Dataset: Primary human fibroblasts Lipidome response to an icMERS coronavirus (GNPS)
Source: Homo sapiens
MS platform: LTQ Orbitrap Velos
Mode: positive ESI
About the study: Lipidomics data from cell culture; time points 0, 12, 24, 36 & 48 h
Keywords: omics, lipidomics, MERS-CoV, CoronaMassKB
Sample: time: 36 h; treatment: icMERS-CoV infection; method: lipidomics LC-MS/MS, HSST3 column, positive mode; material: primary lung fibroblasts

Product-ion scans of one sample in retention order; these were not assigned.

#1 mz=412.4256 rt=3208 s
301.2057 10
313.3348 2
326.4014 3
337.3487 2
351.4283 2
355.4190 3
357.2762 1
366.4092 35
370.4124 37
371.3618 2
377.4278 3
384.3903 46
394.4216 100
395.3856 30

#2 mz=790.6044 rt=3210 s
91.0541 1
93.0695 1
95.0854 3
107.0853 1
109.1010 2
121.1006 1
124.9992 2
135.1159 1
184.0726 100
185.0755 3
207.0519 3
604.5365 2
605.5412 13
649.5156 15

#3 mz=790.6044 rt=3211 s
184.0953 11
603.6219 9
604.7246 16
605.6713 100
606.3481 3
649.6215 96
650.6461 2
692.7986 2
730.7750 1
731.6749 3
732.6794 31
772.7659 3

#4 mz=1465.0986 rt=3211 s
706.6635 1
707.7343 1
732.7034 100
733.6570 44
734.4987 2
746.6724 14
747.6996 7
757.6953 2
758.7506 1
817.8813 1
915.7222 6
916.7537 3
1405.2673 2
1406.2760 2

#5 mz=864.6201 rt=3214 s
522.6499 3
540.6470 32
598.7889 3
609.6929 2
679.7045 20
702.6970 6
732.7203 21
733.6909 100
734.4073 2
806.7286 2
832.7279 4
846.7463 4

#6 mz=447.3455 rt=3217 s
85.1120 11
99.1319 9
141.1024 54
148.9791 4
287.2389 1
289.1495 100
307.2185 28
431.1800 8

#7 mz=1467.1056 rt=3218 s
732.7601 60
733.7001 100
734.6450 72
735.6458 13
746.6896 7
747.6798 16
748.6775 11
749.6244 2
818.8267 1
915.6787 2
916.7244 6
917.7137 5
1407.2354 5
1408.1754 2

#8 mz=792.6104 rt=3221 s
146.9812 16
184.0725 100
185.0765 5
186.0770 2
587.5016 7
609.4827 22
651.5209 5
733.4754 14

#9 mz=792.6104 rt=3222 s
184.0021 13
185.0651 2
605.7920 3
606.7260 2
607.6342 7
609.5707 17
623.6780 2
649.6571 3
650.6125 4
651.6239 36
694.6664 1
733.5699 100
734.6055 3
774.7841 4

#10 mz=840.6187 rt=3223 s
184.0891 2
653.7338 8
654.7745 14
655.7130 100
656.6013 2
657.5638 2
699.6924 20
708.8005 2
709.6864 3
742.8546 2
755.7655 2
781.0743 2
781.8590 3
822.9114 4

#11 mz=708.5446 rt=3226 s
124.9995 2
184.0728 100
185.0763 25
186.0770 12
309.2776 1

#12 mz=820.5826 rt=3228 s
184.0174 100
193.0273 1
198.0369 1
508.4356 2
552.5126 2
570.5369 2
627.6467 2
628.6306 13
637.5815 2
761.5820 23
802.6127 2
803.7168 1

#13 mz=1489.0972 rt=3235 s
706.6187 5
732.6901 100
733.6769 31
734.6669 8
746.7059 13
756.7042 30
757.7426 37
758.6901 85
772.7201 13
782.7087 5
783.6752 7
915.8029 5
941.7616 6
1431.3320 7

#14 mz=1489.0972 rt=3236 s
706.6951 15
732.6625 87
733.6721 38
746.6976 13
747.7168 7
754.6848 7
755.7464 12
756.6906 100
757.6800 46
770.7283 14
771.6949 6
782.6863 16
783.6805 14
966.7700 6

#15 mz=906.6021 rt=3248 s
309.3417 17
355.1903 8
429.1194 33
649.7233 10
650.6659 17
651.6812 100
832.9530 7
846.8986 13
847.7402 20
848.6235 10
874.8401 15
888.1765 10
888.9257 50
889.9414 23

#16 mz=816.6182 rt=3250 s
184.0304 10
629.6406 15
630.6674 17
631.6565 100
632.4781 1
633.5947 5
675.7377 5
718.7412 2
756.7524 2
757.6598 19
758.6915 5
784.8998 2
798.7739 3
799.6973 3

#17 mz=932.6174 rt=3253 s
308.0765 6
311.3023 11
364.3112 14
383.3554 11
605.8140 11
625.7308 5
728.6674 4
744.9298 4
746.5660 100
747.4941 16
872.7812 10
873.8566 4
900.8043 11
914.9108 24

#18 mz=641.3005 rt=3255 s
249.2687 4
267.2906 47
267.9062 2
340.0716 19
368.4427 3
621.5932 1
622.6310 4
624.2693 100
625.0128 2

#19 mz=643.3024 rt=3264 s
267.3062 37
268.3370 9
340.1430 10
341.1013 5
342.0879 17
585.2283 1
606.9747 1
623.9003 1
624.9721 7
625.7397 21
626.3828 100
627.3633 2

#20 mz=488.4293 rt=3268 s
250.2300 38
268.2859 4
327.3547 27
357.7365 3
362.3987 4
371.4525 3
401.3322 4
413.4532 4
428.5081 3
431.7610 4
432.4164 9
444.5114 12
471.4492 100
472.2351 4

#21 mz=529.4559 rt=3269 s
189.1777 9
220.2336 17
221.2329 8
384.7352 8
413.4449 27
471.5320 9
472.7930 15
473.5111 34
493.5110 10
494.5661 8
501.5608 11
510.7093 32
511.5711 100
512.5977 24

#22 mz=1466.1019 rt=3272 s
706.6697 6
707.6846 7
732.6932 86
733.6776 100
734.6532 25
746.6953 13
747.6896 14
748.6820 4
758.6793 5
759.7073 8
760.6956 3
915.7593 4
916.7407 7
1406.2228 4

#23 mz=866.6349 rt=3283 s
125.9517 4
131.9248 3
139.1167 3
143.8664 3
145.1661 3
159.0110 3
184.0725 100
209.8832 4
233.0664 6
415.9077 3
488.9749 3
670.6757 4
678.7604 3
681.5805 10

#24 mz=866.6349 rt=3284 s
184.1290 4
483.5890 5
599.6573 3
611.7207 10
681.7123 100
683.6138 5
721.7126 5
725.9604 4
733.8013 4
734.8777 14
735.7561 36
807.6466 3
808.6932 24
848.8615 8

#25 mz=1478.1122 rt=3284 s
718.7031 2
719.8683 4
720.6689 81
732.6398 6
734.6764 11
746.7055 6
758.6396 100
759.5649 5
760.7341 3
772.6763 14
903.6801 5
941.7712 7
942.8451 2
1419.3048 6

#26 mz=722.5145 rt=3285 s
184.1109 65
185.0777 15
186.0184 3
266.2960 2
283.3088 1
359.3377 31
359.9430 2
361.3986 3
362.3380 10
364.3361 100
365.2495 2
597.6379 6
598.6237 5
704.6605 22

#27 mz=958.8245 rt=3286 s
352.2118 14
382.3505 9
605.7781 29
757.7787 16
772.5032 66
773.6681 11
884.9036 16
899.8093 24
922.8024 13
923.9094 16
926.8398 22
940.7871 100
941.8477 29
949.7805 11

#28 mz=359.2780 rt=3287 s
133.1437 16
134.9783 100
147.1727 15
149.1248 17
159.1584 23
169.1656 18
173.2174 21
185.2256 37
201.2390 71
211.2412 26
247.1428 87
285.3480 23
323.3667 16
342.3601 35

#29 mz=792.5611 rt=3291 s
184.0222 25
184.9305 1
605.6662 10
606.7159 17
607.6436 80
608.5157 1
609.6606 1
623.6573 2
649.6226 6
650.6896 11
651.6075 100
652.4838 2
733.5295 4

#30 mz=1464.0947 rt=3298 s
704.7962 3
705.7389 7
706.6829 31
720.7316 5
732.6597 100
733.6177 3
746.6996 15
758.6959 42
759.6942 6
772.7376 6
915.7612 6
941.7898 7
942.8447 4
1405.2656 5

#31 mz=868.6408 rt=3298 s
95.0849 4
122.0962 6
124.9981 5
142.8221 4
148.1107 6
184.0726 60
227.1967 4
233.0676 25
234.0702 5
246.0878 100
255.2313 5
262.0831 6
401.8609 4
508.7580 4

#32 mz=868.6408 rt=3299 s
246.0320 52
613.5878 100
623.6534 26
683.6893 98
684.4865 13
685.6327 24
781.2855 19
808.9269 15
809.7373 49
810.7798 45
832.7936 16
836.7986 92
850.8833 86
851.8466 44

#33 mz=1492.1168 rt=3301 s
732.6918 77
733.6846 93
734.6886 23
746.7447 10
747.7385 12
758.6923 82
759.7007 100
760.6815 29
772.6879 10
773.7174 15
916.7787 7
942.7880 6
1432.2606 9
1433.2816 7

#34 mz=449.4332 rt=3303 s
225.2072 17
239.2466 17
253.2665 18
267.2745 22
281.3051 26
295.2960 21
309.3301 29
323.3472 28
337.3819 18
351.4094 20
365.3976 28
379.4069 17
393.4574 15
431.4909 100

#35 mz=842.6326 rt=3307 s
183.9756 6
557.4896 2
655.6545 11
656.6752 15
657.6739 100
658.5763 1
659.6841 2
701.6552 2
744.7661 3
782.6201 2
783.6138 13
784.7240 4
824.6445 6
825.7717 1

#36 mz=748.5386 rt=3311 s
184.0658 43
185.0159 14
186.0373 3
359.3107 23
361.3826 4
362.3847 4
387.4230 3
388.3362 20
390.3294 100
563.6842 1
607.7278 1
624.6868 1
730.6379 22

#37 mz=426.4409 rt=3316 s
259.3060 100
320.3680 29
356.3620 21
367.4542 11
370.4585 56
378.3651 8
379.7169 8
381.4255 9
390.4742 13
394.4765 25
396.4704 76
397.3376 17
398.4505 11
410.3283 8

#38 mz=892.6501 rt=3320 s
589.6614 11
637.6893 46
707.7875 64
747.7200 30
759.6482 11
760.8068 47
761.7657 100
832.8375 8
834.7562 26
857.7493 7
860.8110 28
874.8118 45
875.7819 22
884.3092 7

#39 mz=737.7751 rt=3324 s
94.9929 3
162.9556 9
184.0725 100
185.0761 19
186.0769 11
338.2549 3
346.1978 3
368.3865 10
369.3903 20
370.3930 10
374.7018 3
386.3990 3
387.2990 3
527.4196 3

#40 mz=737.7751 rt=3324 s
184.1059 1
350.3272 4
351.3419 2
368.4351 48
369.4244 100
370.4162 50
371.4296 1
376.3350 1
388.4478 1
596.5750 3
613.6118 1
639.6232 1
695.6569 1
719.7476 2

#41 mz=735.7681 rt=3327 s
135.0188 2
184.0726 38
185.0757 8
186.0767 7
240.2092 2
306.1807 2
368.3873 100
369.3904 98
387.2873 5
435.9753 2
444.1887 2
605.0986 2
728.9136 2
733.3580 2

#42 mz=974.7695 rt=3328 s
184.0718 5
281.2466 4
282.2500 2
309.2785 5
310.2812 2
342.7592 1
368.3871 10
372.2024 2
383.1396 3
439.2027 32
495.2643 100
551.3273 59
607.3884 9
667.0445 2

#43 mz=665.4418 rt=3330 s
184.1551 21
459.4099 7
552.6714 9
553.4864 8
605.7144 7
606.6423 5
608.2865 68
609.5026 100
629.6420 8
630.7756 23
646.9346 40
647.8055 56
648.7525 28
655.1917 6

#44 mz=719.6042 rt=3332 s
184.0273 100
184.8827 5
576.6370 6
577.7291 6
578.6121 19
661.6479 1
663.5176 6
700.6849 2
701.6984 10

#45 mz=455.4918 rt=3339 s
123.0898 7
187.1590 28
189.1928 7
201.2212 7
213.2045 5
315.3170 14
385.4748 12
396.3676 9
397.4593 20
399.4254 42
420.5143 55
423.3755 8
437.4749 100
438.5280 64

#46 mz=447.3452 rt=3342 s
99.0839 11
141.0903 61
149.0279 4
167.1149 1
289.1059 100
289.7973 3
307.1789 31
428.4988 5
429.4862 9
430.3661 1
431.1616 7

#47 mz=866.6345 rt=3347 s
479.4937 7
506.5854 7
609.6905 7
610.7225 11
611.6492 48
681.7432 100
735.7742 14
748.8134 8
749.8499 13
806.8849 8
808.7655 29
834.7828 6
848.8552 26
849.8365 5

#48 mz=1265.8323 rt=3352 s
309.3272 100
310.3751 28
486.6927 5
512.1361 5
538.5309 5
553.5974 6
651.5071 5
784.8922 14
843.6279 5
981.0901 6
1073.5171 5
1240.2135 5
1248.1821 29
1249.0087 10

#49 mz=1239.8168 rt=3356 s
309.3220 37
587.4811 15
591.2743 24
612.1992 16
634.3684 22
719.6487 15
758.7740 18
813.5084 29
899.7137 32
1042.2373 15
1097.0747 20
1153.2485 23
1207.8966 23
1222.0826 100

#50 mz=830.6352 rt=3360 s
95.0854 1
124.9997 1
146.9813 54
184.0728 30
246.0881 11
247.0914 5
248.0938 1
339.2888 1
341.3035 3
487.2198 2
515.2540 1
625.5171 17
647.4989 100
771.4905 17

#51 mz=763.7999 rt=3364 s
184.0724 63
185.0764 11
186.0763 5
382.4026 100
387.2881 2
388.2911 2
578.5239 3
706.5912 1

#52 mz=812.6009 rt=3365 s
184.0216 100
185.0219 28
186.0442 9
207.9816 5
523.4430 1
605.7085 6
627.6262 20
714.6611 5
725.6989 6
752.6107 1
753.6051 19
794.8094 2

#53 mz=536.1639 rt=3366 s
149.0447 54
167.0552 16
221.0839 12
223.0632 11
225.0426 4
239.0945 7
281.0508 65
299.0614 100
300.0618 5
326.9651 6
341.0175 10
344.9759 22
359.0282 17
415.0359 52

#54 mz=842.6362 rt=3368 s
97.1002 5
184.0726 100
227.1998 19
246.0881 8
254.2417 5
255.2310 10
265.0133 6
283.2640 10
299.0781 4
334.0136 4
373.8908 5
657.5698 13
659.4992 10
701.5408 8

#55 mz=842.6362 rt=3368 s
184.0301 4
227.2358 2
255.2988 4
576.6637 3
587.6548 2
655.7334 10
656.9119 11
657.7388 100
659.7214 2
701.6761 62
783.5483 19
784.7598 11
810.7980 3
824.8224 7

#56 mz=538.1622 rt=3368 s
149.0444 66
151.0411 16
167.0551 19
281.0504 54
282.0506 24
283.0476 61
299.0609 85
300.0615 39
301.0581 99
346.9732 15
361.0252 22
416.0357 17
417.0338 100
505.1042 26

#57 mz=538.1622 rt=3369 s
281.1122 8
282.1100 5
283.0885 11
504.4258 3
505.2292 35
520.4488 14
521.2144 100
521.8333 4

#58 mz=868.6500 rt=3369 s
109.1005 4
109.1273 4
143.1181 4
184.0724 100
185.0749 4
225.1419 4
234.9619 4
246.0881 16
262.0827 45
307.2621 43
324.9811 4
326.9577 6
342.7006 4
685.5181 7

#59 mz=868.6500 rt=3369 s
246.0199 16
262.0416 36
307.3093 56
612.6724 17
613.7095 52
683.6995 100
727.6731 34
808.6455 37
809.6750 75
810.7823 63
819.7941 30
836.7651 17
850.8566 60
851.8232 23

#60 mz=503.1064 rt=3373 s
147.0651 6
149.0444 100
167.0549 30
221.0836 20
233.1160 2
239.0939 12
264.2684 3
281.0504 54
299.0609 83
326.9645 10
341.0168 12
344.9753 44
359.0275 24
415.0354 43
